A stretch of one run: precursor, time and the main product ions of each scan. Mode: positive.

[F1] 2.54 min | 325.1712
101.059	5
107.059	16
108.042	4
110.067	4
126.055	4
146.093	3
189.100	26
192.099	6
207.110	100
208.111	16
209.119	4
210.106	5
225.119	6
325.171	64

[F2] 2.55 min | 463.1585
120.075	44
122.069	90
123.073	36
129.103	29
137.075	29
174.100	32
197.088	29
215.130	36
219.117	37
235.111	28
250.118	28
259.112	27
397.236	28
463.160	100

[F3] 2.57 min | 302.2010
100.074	26
110.070	17
123.044	19
143.115	100
148.035	16
157.129	35
195.085	17
203.117	16
205.092	16
221.099	20
225.062	17
255.114	23
274.134	16
283.104	28

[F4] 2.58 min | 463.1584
122.069	40
123.075	19
136.074	21
159.110	100
188.074	20
215.137	21
220.071	20
230.110	22
244.103	21
251.062	22
276.164	20
290.100	29
419.174	21
463.156	31

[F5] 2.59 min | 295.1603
95.058	6
101.059	9
110.071	4
129.099	9
133.073	29
150.055	5
153.044	4
177.099	14
195.109	100
196.113	15
197.126	12
198.129	4
249.156	6
295.159	91

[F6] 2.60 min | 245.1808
144.080	12
156.073	12
170.056	39
171.065	11
172.068	10
179.059	11
185.092	11
188.072	10
197.067	100
198.068	28
212.062	10
215.077	44
216.083	24
217.079	10

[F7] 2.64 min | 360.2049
102.052	27
107.048	39
129.065	35
136.073	29
137.019	40
147.045	35
152.102	30
163.036	50
191.034	43
197.128	50
215.136	100
265.046	30
283.057	74
284.061	37

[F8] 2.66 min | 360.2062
116.067	31
129.099	46
148.039	31
163.034	33
177.049	29
191.032	32
197.125	62
198.122	30
215.135	73
253.109	27
255.062	33
257.073	30
265.046	43
283.055	100

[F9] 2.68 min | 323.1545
112.086	14
120.076	11
129.100	15
130.062	14
139.091	11
145.026	70
149.055	20
164.066	15
175.080	11
177.051	100
181.092	19
207.109	16
222.101	14
304.114	11

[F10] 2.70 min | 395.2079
111.042	37
120.078	100
121.079	26
129.097	38
187.137	30
216.122	45
219.147	29
225.070	23
232.095	23
233.158	28
266.167	24
375.118	23
377.204	36
395.211	45

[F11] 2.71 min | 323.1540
110.068	10
117.032	14
134.089	10
140.090	11
145.025	75
146.029	12
149.055	11
164.071	10
177.051	100
178.053	10
198.112	17
207.108	32
210.115	13
303.129	12

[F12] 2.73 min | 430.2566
102.054	17
109.074	15
110.066	15
128.070	16
129.096	22
143.115	100
157.056	29
157.132	22
171.109	50
185.123	18
215.132	17
228.129	51
295.095	17
414.145	19

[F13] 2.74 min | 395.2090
110.071	29
111.041	71
116.068	38
120.079	100
121.079	28
129.097	38
136.076	43
164.108	29
213.123	41
224.086	35
233.085	29
293.097	34
393.143	35
393.176	34

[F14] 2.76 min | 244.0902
96.044	15
103.052	35
105.065	17
115.064	17
147.049	19
155.065	19
169.071	16
170.057	23
187.074	18
197.069	100
198.077	38
208.115	15
215.076	56
216.081	19

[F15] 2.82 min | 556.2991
120.080	19
123.046	14
156.069	15
183.107	19
196.057	15
200.136	100
209.091	17
213.082	16
228.130	58
229.132	20
230.111	84
231.104	26
327.197	28
375.108	16

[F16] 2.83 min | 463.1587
115.020	14
120.052	9
122.070	100
123.077	51
139.096	16
165.049	10
167.092	12
191.122	10
215.139	10
219.118	11
279.133	9
297.071	20
445.151	10
463.158	100

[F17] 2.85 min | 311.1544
110.069	9
110.096	9
112.036	14
126.053	9
136.036	10
148.042	11
149.069	16
193.093	28
194.097	9
211.051	16
211.105	43
291.141	10
293.146	9
311.156	100

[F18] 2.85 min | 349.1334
136.070	28
170.093	33
176.069	35
195.078	37
223.088	30
225.093	28
226.102	28
227.113	35
253.095	29
299.090	67
317.113	30
331.122	100
347.137	28
347.173	37

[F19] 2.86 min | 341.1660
123.052	19
129.102	20
137.019	35
163.040	17
187.081	16
205.094	55
211.068	18
237.052	32
241.111	44
255.060	20
265.046	30
279.063	17
283.056	26
341.166	100

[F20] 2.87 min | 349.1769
120.080	27
129.101	40
136.074	29
143.082	40
166.084	30
211.082	32
231.108	35
239.079	43
255.082	29
265.092	27
299.094	47
306.099	30
331.127	75
349.176	100

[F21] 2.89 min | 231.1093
118.064	12
130.064	31
143.071	64
144.078	25
146.057	17
154.061	25
156.078	22
157.086	11
158.094	100
159.096	15
167.070	19
168.078	61
169.083	25
183.088	22

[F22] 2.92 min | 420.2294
110.070	100
129.101	61
136.073	46
156.074	41
159.074	31
164.113	52
180.095	35
239.123	32
247.111	40
253.089	34
301.085	31
336.131	42
364.121	54
365.118	33

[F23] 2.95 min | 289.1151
129.097	30
156.079	37
168.080	46
170.095	100
171.092	27
180.077	24
181.081	21
182.092	21
184.070	23
186.095	24
187.108	25
216.097	29
228.068	22
272.086	25

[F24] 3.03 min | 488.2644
102.057	47
116.068	41
132.102	39
136.073	41
143.116	100
146.058	42
171.112	51
189.122	35
195.075	41
212.096	35
215.138	66
227.089	51
258.096	44
486.182	47

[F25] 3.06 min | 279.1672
103.053	17
120.080	100
121.084	14
146.060	4
172.074	3
202.014	3

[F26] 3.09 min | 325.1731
126.052	15
129.099	10
146.060	9
163.087	14
165.098	8
181.094	27
182.093	10
189.099	8
207.112	19
220.012	7
225.120	28
307.165	11
323.197	7
325.171	100

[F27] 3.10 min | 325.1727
110.071	11
126.054	13
129.104	14
146.058	13
163.082	17
165.097	10
167.083	10
179.120	11
181.095	32
207.110	37
225.121	46
226.126	12
307.161	12
325.172	100

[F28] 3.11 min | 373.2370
120.080	52
129.067	57
129.101	85
143.120	37
164.076	38
181.057	44
196.142	64
197.128	68
214.100	43
214.148	40
233.161	100
267.113	39
279.160	40
357.096	43

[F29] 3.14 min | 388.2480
98.094	27
129.098	35
133.085	100
136.074	47
164.072	31
177.111	68
188.100	30
217.090	36
228.107	38
260.093	29
351.093	33
358.187	27
369.106	51
371.116	34

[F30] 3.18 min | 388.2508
129.100	33
133.084	100
162.052	27
170.062	30
177.110	46
201.123	41
215.133	26
221.051	32
351.098	63
352.098	27
369.105	31
371.106	25
371.230	25
386.164	25

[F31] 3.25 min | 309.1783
120.077	22
129.107	21
136.036	20
139.035	31
145.084	21
147.090	34
160.101	24
163.125	21
209.095	20
209.128	72
248.098	22
263.102	20
307.213	25
309.177	100

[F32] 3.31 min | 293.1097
110.071	6
120.082	9
129.105	7
214.084	7
230.081	14
231.082	10
232.066	6
232.093	14
258.074	100
259.077	17
275.102	61
276.086	19
277.059	29
293.110	8

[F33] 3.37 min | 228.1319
127.054	7
145.016	5
151.091	5
153.057	5
154.063	39
155.065	6
164.046	7
180.100	6
181.075	100
182.078	15
183.081	12
199.085	55
200.087	9
209.059	5

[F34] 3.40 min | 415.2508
110.071	30
133.084	100
147.113	30
177.109	68
190.121	28
195.089	38
229.153	32
246.124	31
273.121	33
286.138	29
290.137	42
397.099	42
398.157	31
413.204	27

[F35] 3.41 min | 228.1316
108.045	10
139.049	13
145.016	13
153.053	8
154.064	52
163.024	16
168.080	9
181.075	100
182.076	16
183.076	12
189.040	9
199.084	67
200.088	11
207.051	12

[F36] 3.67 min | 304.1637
110.069	45
120.079	26
130.057	26
146.058	40
160.075	100
171.104	21
172.061	65
203.103	32
214.131	21
218.078	22
243.115	43
258.075	25
259.101	25
304.167	70

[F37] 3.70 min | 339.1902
107.084	17
120.080	32
130.096	14
136.075	13
163.084	98
164.095	16
181.097	100
182.096	23
196.095	83
197.081	22
198.091	15
234.091	15
241.115	13
320.191	16

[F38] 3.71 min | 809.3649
201.118	17
216.097	26
231.096	27
237.123	27
238.121	18
244.092	100
312.156	17
343.158	76
426.194	19
444.207	18
467.212	18
555.241	24
556.236	18
809.361	20

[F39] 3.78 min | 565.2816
120.081	10
128.071	8
156.009	9
182.077	15
211.074	10
249.129	8
250.105	10
285.022	10
303.165	12
322.137	10
347.157	10
348.137	8
366.112	8
565.285	100

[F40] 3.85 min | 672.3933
187.072	60
199.181	90
227.175	68
240.098	30
242.149	89
243.135	80
260.159	71
284.197	49
315.129	100
413.239	47
428.214	81
541.293	32
559.313	33
672.385	75

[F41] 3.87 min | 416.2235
214.110	3
227.122	4
255.116	29
256.115	7
273.127	100
274.126	21
416.224	5

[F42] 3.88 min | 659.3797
159.086	33
172.076	29
180.111	33
187.112	60
200.137	32
216.101	89
228.133	30
245.092	37
287.133	100
288.144	63
330.180	29
340.168	37
358.175	73
471.257	39

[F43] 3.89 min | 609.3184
120.081	2
136.080	2
152.072	2
181.109	2
187.104	2
251.107	2
255.081	2
273.120	2
313.179	2
331.135	2
338.179	2
386.141	2
607.244	2
609.318	100

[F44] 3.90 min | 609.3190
129.104	1
136.078	1
185.166	1
202.072	1
221.129	2
223.109	1
230.096	2
263.111	1
269.107	2
300.098	1
370.203	1
492.185	1
555.198	1
609.321	100

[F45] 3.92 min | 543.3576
120.081	50
133.087	72
157.135	65
166.049	41
166.089	41
171.114	56
177.112	61
180.104	39
185.130	100
203.145	57
215.145	74
267.138	42
341.216	42
426.312	45

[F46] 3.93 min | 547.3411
110.072	6
111.076	6
117.090	6
120.080	10
133.087	100
159.091	6
175.100	6
177.114	39
178.119	6
180.105	7
232.099	7
245.090	6
258.148	6
376.136	6

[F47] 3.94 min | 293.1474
120.045	44
145.018	60
159.044	42
160.076	73
161.064	64
166.050	83
180.106	53
189.045	100
207.057	73
226.041	47
233.071	73
251.082	47
277.101	77
293.146	85

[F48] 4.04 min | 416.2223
126.092	3
255.114	25
256.114	5
273.126	100
274.128	20
416.218	5

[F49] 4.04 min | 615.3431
157.099	4
167.082	8
185.094	7
201.126	11
280.165	6
298.178	3
387.229	14
388.229	5
613.348	100

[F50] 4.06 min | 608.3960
89.062	4
131.072	5
133.088	100
134.091	10
175.100	11
177.114	54
178.117	7
221.141	16
245.114	4
265.167	6
353.224	4
591.366	23
592.379	6
608.397	10

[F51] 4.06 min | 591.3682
129.073	6
129.106	6
131.073	11
133.088	100
138.092	6
166.094	8
175.096	6
177.114	36
178.125	7
179.119	6
198.096	7
201.121	9
217.137	6
221.140	13

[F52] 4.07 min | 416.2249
126.093	4
227.116	3
255.115	24
256.120	7
273.128	100
274.129	20
416.227	5

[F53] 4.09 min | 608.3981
131.075	12
133.089	100
134.092	18
177.114	81
178.120	12
187.110	14
201.125	19
205.096	12
221.143	30
245.116	47
315.171	15
331.136	13
591.374	27
592.378	17

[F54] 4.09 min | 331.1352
108.083	22
146.027	8
168.105	21
180.105	11
194.086	7
212.100	6
225.107	9
226.111	6
253.100	9
285.129	8
295.112	33
313.124	100
314.128	18
331.133	11

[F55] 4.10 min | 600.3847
143.121	44
171.116	100
197.132	13
203.143	14
215.143	12
228.140	27
242.154	76
270.187	15
299.178	20
313.229	23
341.225	14
384.272	13
398.249	20
483.339	11

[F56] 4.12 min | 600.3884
120.083	24
136.079	24
143.122	46
166.057	27
171.117	100
172.122	20
180.105	21
201.128	19
228.142	36
242.155	81
243.144	28
299.175	29
313.231	30
412.263	22

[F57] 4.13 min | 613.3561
120.082	14
165.058	19
167.087	14
171.120	12
176.115	12
180.105	13
182.081	12
185.095	13
201.126	14
246.078	14
263.146	12
292.100	19
468.155	16
613.361	100

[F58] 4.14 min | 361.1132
106.069	7
134.063	7
162.059	100
163.061	12
180.070	57
181.074	7
343.105	3

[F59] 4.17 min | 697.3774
120.083	2
133.089	1
144.068	1
180.106	1
212.111	1
229.125	2
273.136	1
407.100	1
491.199	1
563.253	1
647.313	1
695.235	1
695.360	1
697.378	100

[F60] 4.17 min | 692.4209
99.046	21
131.075	18
133.088	100
155.074	42
173.086	14
175.103	14
177.115	44
201.126	17
229.121	15
261.141	17
287.156	21
349.199	17
675.393	38
676.403	22

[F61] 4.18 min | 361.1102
106.069	9
120.082	5
129.105	5
134.062	10
162.058	100
163.061	12
173.134	4
180.069	64
180.105	3
181.071	4
184.108	3
209.090	4
256.197	5

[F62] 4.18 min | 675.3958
99.043	11
111.047	10
129.110	10
133.088	13
136.079	14
177.117	11
180.109	14
201.130	10
221.148	10
223.123	11
288.127	9
480.199	10
492.149	10
673.357	100

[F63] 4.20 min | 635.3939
131.072	16
133.087	100
134.090	14
147.039	13
160.092	13
173.096	16
175.103	13
177.113	66
178.122	15
180.104	21
199.112	14
211.112	17
315.136	53
316.141	20

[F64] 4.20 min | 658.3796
136.075	2
164.069	2
166.076	3
173.129	2
182.078	3
216.145	2
243.164	2
273.141	2
294.119	2
343.079	2
361.160	2
516.757	2
656.391	2
658.381	100

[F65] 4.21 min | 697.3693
116.071	16
159.095	22
180.104	26
182.087	36
184.103	14
245.103	15
269.138	15
277.124	16
317.116	36
347.167	17
354.146	17
371.210	18
474.231	19
697.374	100

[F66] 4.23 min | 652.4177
129.101	23
133.086	100
177.113	56
180.101	33
181.048	21
223.109	25
238.110	21
240.059	21
303.137	22
347.175	23
426.243	24
472.113	24
633.228	20
634.212	20

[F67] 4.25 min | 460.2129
126.093	12
201.126	3
257.093	3
281.094	10
299.106	100
300.108	18
301.111	5
317.116	100
318.117	18
319.118	6
460.215	7

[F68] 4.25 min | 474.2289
126.092	5
281.095	7
299.105	80
300.107	19
317.116	100
318.119	21

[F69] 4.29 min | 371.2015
110.073	28
120.082	33
166.086	20
170.058	24
177.106	29
180.104	20
188.074	59
212.066	21
224.044	20
228.066	22
333.088	100
334.100	26
351.099	22
369.244	27

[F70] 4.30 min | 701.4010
133.087	1
134.090	1
177.109	1
180.105	1
199.181	1
201.129	1
215.106	1
215.137	1
244.098	1
302.095	1
343.167	1
698.372	2
699.385	1
701.402	100

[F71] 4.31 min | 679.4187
133.087	58
134.090	14
136.059	10
175.096	16
177.116	16
182.079	10
201.119	10
243.086	12
304.122	15
314.196	13
317.123	10
343.169	100
344.170	21
510.226	13

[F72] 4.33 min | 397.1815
117.071	4
118.067	15
130.066	3
131.074	3
144.083	5
146.098	4
164.073	14
190.089	69
191.091	8
351.176	100
352.178	18
353.182	3
397.181	8

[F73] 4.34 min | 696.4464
120.081	21
133.086	100
137.072	24
175.096	23
180.105	31
205.099	21
228.143	22
229.163	36
334.133	21
351.170	25
368.153	22
391.215	25
397.179	40
419.155	30

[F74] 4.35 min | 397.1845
117.072	6
118.067	19
130.067	4
131.075	6
144.083	7
146.098	6
162.093	4
164.073	18
190.089	87
191.092	10
351.177	100
352.179	19
397.180	6

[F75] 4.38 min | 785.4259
133.089	2
144.078	1
155.077	2
180.102	2
190.088	2
203.079	2
217.107	1
351.168	2
397.175	2
419.177	1
459.254	1
483.231	1
540.212	1
785.426	100

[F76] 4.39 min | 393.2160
117.071	7
118.066	24
120.081	4
130.066	8
131.074	8
133.086	3
144.082	12
146.098	7
162.090	6
164.073	17
180.101	3
190.089	90
235.110	4
351.174	100

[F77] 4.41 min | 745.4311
120.083	1
133.088	2
134.086	1
166.084	1
170.082	1
180.100	2
196.099	1
201.123	1
244.095	1
335.208	1
340.178	1
741.423	1
742.400	1
745.430	100

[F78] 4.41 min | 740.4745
133.088	100
175.099	16
177.113	65
180.105	11
211.144	7
221.141	13
244.138	9
265.175	10
309.195	8
353.219	8
723.455	23
724.449	10
725.470	7
740.472	27

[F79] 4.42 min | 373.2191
91.058	73
119.086	91
120.084	74
123.048	80
177.115	83
178.060	76
180.106	90
224.106	76
229.135	100
230.137	73
236.123	80
243.080	78
246.075	76
357.098	80

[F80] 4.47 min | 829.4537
137.076	1
173.081	1
180.104	2
241.111	1
309.190	1
331.178	1
361.140	1
385.165	1
387.103	1
480.139	2
586.247	1
691.223	1
827.531	1
829.453	100

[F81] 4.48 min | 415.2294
99.044	31
120.084	100
121.034	31
130.086	45
144.079	29
159.093	63
165.055	74
177.115	50
180.103	93
207.070	33
211.076	37
301.157	30
347.172	31
391.201	30

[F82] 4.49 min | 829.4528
120.085	2
137.030	3
159.095	2
180.108	4
229.159	3
305.191	2
328.223	2
345.141	3
393.170	3
399.159	2
454.242	3
496.196	3
510.175	2
829.451	100

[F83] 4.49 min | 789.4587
133.087	4
159.086	1
175.099	1
180.104	2
287.139	1
415.227	1
435.113	1
785.420	1
786.279	2
786.431	3
786.503	1
787.310	2
787.444	2
789.459	100

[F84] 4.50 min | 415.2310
127.087	24
132.082	30
136.050	24
143.119	40
150.062	25
159.092	32
168.111	26
180.103	100
181.104	27
212.127	27
258.162	30
273.119	29
290.136	25
413.181	23

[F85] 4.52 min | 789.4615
168.109	4
180.105	12
185.166	4
196.109	4
279.149	4
280.165	4
351.083	4
355.231	4
376.160	5
382.181	4
573.296	4
786.427	5
787.438	4
789.460	100

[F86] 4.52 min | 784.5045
130.088	40
133.088	58
136.079	47
177.115	100
247.153	38
265.170	39
295.111	41
305.189	36
306.192	32
309.200	34
323.117	34
452.159	42
661.224	47
782.366	31

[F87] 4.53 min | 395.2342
118.067	23
164.071	18
180.104	68
181.107	20
190.090	97
199.090	18
241.102	22
259.111	33
260.123	15
272.132	56
324.153	20
351.177	100
352.176	33
381.183	26

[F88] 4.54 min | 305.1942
95.088	4
108.084	15
120.083	16
121.090	11
124.079	18
134.099	6
138.095	21
148.078	3
162.094	13
166.090	18
167.096	5
180.106	100
181.110	18
245.170	20

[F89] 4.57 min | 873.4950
131.080	4
133.088	3
155.073	3
156.083	3
168.104	4
180.106	9
182.091	4
298.122	3
305.195	4
445.199	4
581.188	3
650.714	4
722.319	3
873.495	100

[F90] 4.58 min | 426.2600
122.069	44
130.069	45
133.089	100
144.082	43
166.094	57
177.118	48
180.106	83
218.113	44
233.080	43
234.090	46
240.114	44
255.121	44
273.132	86
277.139	43

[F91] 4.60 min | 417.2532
120.086	19
129.108	15
132.083	16
133.090	27
156.078	17
159.096	39
170.066	33
177.116	46
180.107	100
205.098	16
217.131	15
255.163	20
272.184	17
275.134	15

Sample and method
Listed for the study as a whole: Homo sapiens, Rattus norvegicus
Acquired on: maXis
Preparation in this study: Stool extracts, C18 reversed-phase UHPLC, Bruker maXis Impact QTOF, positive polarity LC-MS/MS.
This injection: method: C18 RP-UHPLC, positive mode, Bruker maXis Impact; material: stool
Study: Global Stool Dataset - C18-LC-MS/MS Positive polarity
